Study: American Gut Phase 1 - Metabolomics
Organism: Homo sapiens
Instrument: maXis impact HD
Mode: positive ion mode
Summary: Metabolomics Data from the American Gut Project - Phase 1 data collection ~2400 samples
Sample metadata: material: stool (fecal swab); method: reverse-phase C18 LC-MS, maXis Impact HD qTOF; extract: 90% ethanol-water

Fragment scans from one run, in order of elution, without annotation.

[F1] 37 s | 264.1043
strong (>30%): 200.126 228.124 246.134
medium (5-30%): 87.031 131.060 182.116 218.142 229.126 247.137
weak (<5%): 126.134 201.134 219.139 247.084

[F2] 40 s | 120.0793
strong (>30%): 120.080
medium (5-30%): 77.043 96.995

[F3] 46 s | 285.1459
strong (>30%): 285.146
medium (5-30%): 96.042 113.058 120.082 120.995 150.054 169.016 175.079 193.094 195.064 215.016 218.094 225.033 239.135 241.078 242.956 244.991 257.936 270.111
weak (<5%): 223.105 265.250

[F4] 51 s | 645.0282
strong (>30%): 210.055 239.032 310.972 345.928 425.012 432.172 456.885 459.845 517.834 527.391 538.584 544.921 545.193 572.370 584.793 588.864 590.868 592.991 628.020

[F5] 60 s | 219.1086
strong (>30%): 112.075 172.051 217.101 219.111
medium (5-30%): 162.925 173.123 190.001

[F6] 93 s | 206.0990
strong (>30%): 144.079 146.058 188.068 189.077
medium (5-30%): 109.099 113.963 115.059 118.062 118.939 142.068 144.043 146.031 149.019 158.974 164.959 168.920 181.977 206.102
weak (<5%): 117.067 146.960 147.051

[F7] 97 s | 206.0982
strong (>30%): 146.059 188.069
medium (5-30%): 115.055 118.063 132.078 143.071 144.081 159.091 160.072 170.062 189.072
weak (<5%): 145.083 148.067 190.074

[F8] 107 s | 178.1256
strong (>30%): 178.123
medium (5-30%): 91.052 99.078 119.047 120.049 131.002 149.012
weak (<5%): 132.003 172.948

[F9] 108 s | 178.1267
strong (>30%): 87.952 107.045 119.050 149.010 154.888
medium (5-30%): 172.946

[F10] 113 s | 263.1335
strong (>30%): 261.130
medium (5-30%): 201.026 263.135
weak (<5%): 163.995 184.945 202.088 229.095

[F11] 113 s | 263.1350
strong (>30%): 261.130 263.135

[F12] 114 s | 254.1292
strong (>30%): 89.058 103.036 133.085 207.121 239.146
medium (5-30%): 87.042 120.085 121.083 131.067 147.065 151.096 177.110 191.080 195.121 232.175 235.109
weak (<5%): 103.082 107.065 122.090 192.086 192.211 208.128

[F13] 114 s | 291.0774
strong (>30%): 289.089
medium (5-30%): 159.030 177.040 195.053 203.057 207.054 221.069 239.086 265.056 266.105 282.925
weak (<5%): 115.005 177.094 179.006 214.932 231.078 241.028 246.177 263.859 288.933

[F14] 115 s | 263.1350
strong (>30%): 261.130
medium (5-30%): 263.132
weak (<5%): 225.911

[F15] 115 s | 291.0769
strong (>30%): 289.088
medium (5-30%): 156.989 189.033 231.114 289.038
weak (<5%): 133.015 147.106 169.037 190.010 207.056 221.073 227.965 228.911 231.085 243.148 247.040 249.030 254.021 266.910

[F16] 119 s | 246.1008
strong (>30%): 84.079 188.076 194.036 195.980 196.946 204.964 215.037 216.113 223.935 246.101

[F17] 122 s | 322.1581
strong (>30%): 303.141 304.148 322.155
medium (5-30%): 120.078 159.066 203.905 208.065 240.054 247.010 267.132 271.002 277.099 303.368 305.146 309.817 320.140
weak (<5%): 173.071 249.006 281.838 285.099 291.037

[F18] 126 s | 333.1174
strong (>30%): 333.113
medium (5-30%): 141.100 172.983 174.021 183.032 202.978 203.141 207.052 225.869 227.188 245.113 264.019 297.924 314.197 317.121 330.985

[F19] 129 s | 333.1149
strong (>30%): 333.118
medium (5-30%): 116.070 128.071 129.096 154.029 173.115 221.027 225.042 227.206 231.080 236.022 241.085 317.159
weak (<5%): 140.064 168.959 169.079 176.891 224.774 245.070 245.107 288.168 311.075

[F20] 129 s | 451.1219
strong (>30%): 451.118
medium (5-30%): 133.084 142.939 143.931 198.077 202.086 204.100 235.090 266.123 284.090 286.965 315.050 317.209 331.180 332.178 390.979 393.106 395.945 400.664 435.197 448.227 449.190

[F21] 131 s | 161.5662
strong (>30%): 126.043 139.052 148.056
medium (5-30%): 84.937 115.038 124.988 131.942 135.048 137.010 138.976 139.986 141.034 143.003 144.038 145.017 146.009 146.058

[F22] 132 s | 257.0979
strong (>30%): 257.099
medium (5-30%): 204.019 216.933 217.036 217.070 226.092 235.051 239.147 245.848 252.972

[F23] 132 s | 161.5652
strong (>30%): 126.041 139.052
medium (5-30%): 87.965 91.022 95.027 100.994 104.031 112.991 113.035 116.965 117.040 119.000 128.140 133.902 135.048 137.994 143.982 145.011 148.055

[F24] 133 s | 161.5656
strong (>30%): 126.043 139.051 148.057
medium (5-30%): 113.038 119.001 120.006 136.044 138.969 142.999 145.019

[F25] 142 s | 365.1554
strong (>30%): 363.162
medium (5-30%): 305.154 365.158

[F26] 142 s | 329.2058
strong (>30%): 89.058 133.085 177.111 327.201
medium (5-30%): 134.088 221.137 239.148 283.173
weak (<5%): 90.062 178.115 329.206

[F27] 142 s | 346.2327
strong (>30%): 89.058 133.085 327.200 328.204
medium (5-30%): 177.111 344.229
weak (<5%): 134.087 178.115 183.078 221.137 283.174 329.207

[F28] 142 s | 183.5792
strong (>30%): 148.056 161.064
medium (5-30%): 97.969 100.993 101.949 110.044 113.964 117.037 126.045 134.929 138.959 139.052 140.051 145.021 159.968 160.974 163.027 171.999 181.034
weak (<5%): 149.096 164.034 170.953

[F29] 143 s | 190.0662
strong (>30%): 190.067
medium (5-30%): 139.049 148.054 161.063
weak (<5%): 100.991 116.958 126.041 149.980 159.043 162.054 166.980 167.979 169.051 176.980

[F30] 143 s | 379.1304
strong (>30%): 377.140 379.130
medium (5-30%): 233.068 261.104 277.094 312.950 319.138 321.119 376.018
weak (<5%): 133.964 151.973 167.016 177.044 187.029 216.126 218.145 231.051 269.816 280.154 346.335 361.109 377.242
